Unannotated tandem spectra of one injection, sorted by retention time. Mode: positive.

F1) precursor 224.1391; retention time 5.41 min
masses = { 205.1233, 205.1007, 166.0602, 165.0557, 163.0405, 121.0775, 121.0622, 119.0633, 119.0506, 118.0632, 107.0501, 93.0709, 91.0536, 79.0537 };
heights = { 11.0, 10.5, 19.0, 100.0, 16.2, 8.2, 28.9, 11.4, 10.8, 6.8, 11.0, 54.4, 40.5, 18.8 };

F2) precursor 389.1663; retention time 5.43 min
masses = { 319.9088, 319.0988, 310.9479, 308.1926, 304.9975, 260.0998, 228.0607, 196.0951, 172.1034, 169.0774, 156.0824, 149.0236, 144.1181, 142.0686 };
heights = { 30.5, 29.7, 29.7, 30.5, 29.7, 66.1, 28.8, 28.8, 28.8, 88.2, 39.8, 100.0, 28.0, 72.9 };

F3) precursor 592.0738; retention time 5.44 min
masses = { 548.0593, 539.0992, 460.0475, 444.0389, 416.0572, 401.0229, 382.0416, 370.0469, 316.0432, 243.0435, 243.0363, 226.0956, 221.0756, 187.0124 };
heights = { 29.6, 42.4, 40.0, 32.0, 100.0, 32.0, 68.0, 36.8, 74.4, 83.2, 84.0, 38.4, 30.4, 40.8 };

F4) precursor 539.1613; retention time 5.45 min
masses = { 521.1249, 494.1300, 493.1338, 475.1221, 457.1123, 447.1258, 433.1115, 415.1046, 369.1023, 323.0790, 287.0875, 244.0793, 242.0634, 197.0922 };
heights = { 83.3, 21.2, 100.0, 35.0, 24.9, 21.2, 54.7, 28.3, 38.4, 22.9, 23.4, 33.8, 26.8, 49.5 };

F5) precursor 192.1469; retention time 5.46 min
masses = { 176.0742, 135.0592, 135.0438, 134.0688, 133.0653, 118.0406, 117.0690, 107.0583, 105.0700, 105.0462, 104.0653, 90.0431, 89.0374, 79.0550 };
heights = { 4.6, 4.6, 35.5, 22.1, 100.0, 5.6, 4.6, 4.5, 56.0, 8.6, 4.0, 4.2, 12.3, 5.4 };

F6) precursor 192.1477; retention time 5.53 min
masses = { 135.0565, 135.0457, 134.0703, 133.0647, 122.0348, 107.0513, 106.0806, 106.0727, 105.0696, 104.0587, 103.0534, 90.0470, 89.0380, 79.0552 };
heights = { 6.1, 32.2, 6.3, 100.0, 3.2, 16.9, 4.7, 11.0, 64.1, 4.9, 20.5, 14.4, 10.6, 14.4 };

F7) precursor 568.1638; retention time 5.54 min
masses = { 552.1341, 551.1452, 550.1620, 550.1354, 550.1169, 421.0853, 306.0714, 265.0305, 243.0487, 231.0483, 177.0344, 170.0264, 168.0140, 113.0331 };
heights = { 30.9, 22.2, 22.9, 85.8, 100.0, 53.6, 39.7, 19.3, 20.1, 51.8, 45.4, 20.6, 15.2, 16.2 };

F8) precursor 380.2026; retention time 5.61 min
masses = { 337.9084, 335.9471, 319.1782, 250.1246, 249.0827, 246.1799, 234.1262, 219.0568, 177.0893, 162.0741, 137.0688, 134.0283, 106.0643, 88.0217 };
heights = { 21.7, 23.6, 24.8, 100.0, 26.1, 23.6, 31.8, 22.3, 23.6, 24.2, 25.5, 29.9, 21.0, 35.0 };

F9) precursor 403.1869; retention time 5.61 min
masses = { 385.1657, 367.1535, 366.1492, 349.1639, 349.1396, 319.1399, 319.1288, 301.1179, 234.9009, 192.1026, 162.0877, 161.1090, 144.0810, 137.0608 };
heights = { 30.5, 100.0, 11.4, 14.0, 19.9, 17.9, 12.8, 22.2, 10.8, 15.7, 16.5, 21.9, 14.8, 12.8 };

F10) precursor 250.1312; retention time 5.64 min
masses = { 233.1050, 233.0908, 232.1096, 193.0971, 187.0847, 149.0985, 130.0517, 121.0764, 117.0644, 106.0643, 104.0582, 104.0487, 91.0504, 84.0441 };
heights = { 58.7, 30.6, 69.4, 29.8, 46.8, 19.2, 37.9, 100.0, 23.8, 32.8, 25.5, 40.4, 26.0, 20.8 };

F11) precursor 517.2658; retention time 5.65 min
masses = { 251.1215, 250.1656, 250.1191, 233.1119, 233.0956, 232.1093, 187.0999, 187.0870, 186.0998, 130.0497, 122.0810, 121.0761, 104.0497 };
heights = { 12.7, 2.4, 100.0, 2.2, 3.9, 26.8, 3.2, 6.4, 2.3, 2.5, 4.5, 33.6, 2.8 };

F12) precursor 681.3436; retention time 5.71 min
masses = { 679.2975, 499.2287, 459.1062, 432.2012, 251.1224, 250.1205, 238.0671, 233.0928, 233.0814, 232.1092, 193.1438, 187.0824, 130.0530, 121.0779 };
heights = { 11.1, 23.4, 9.5, 27.6, 11.7, 100.0, 7.6, 8.3, 10.2, 16.1, 8.3, 9.5, 8.5, 56.4 };
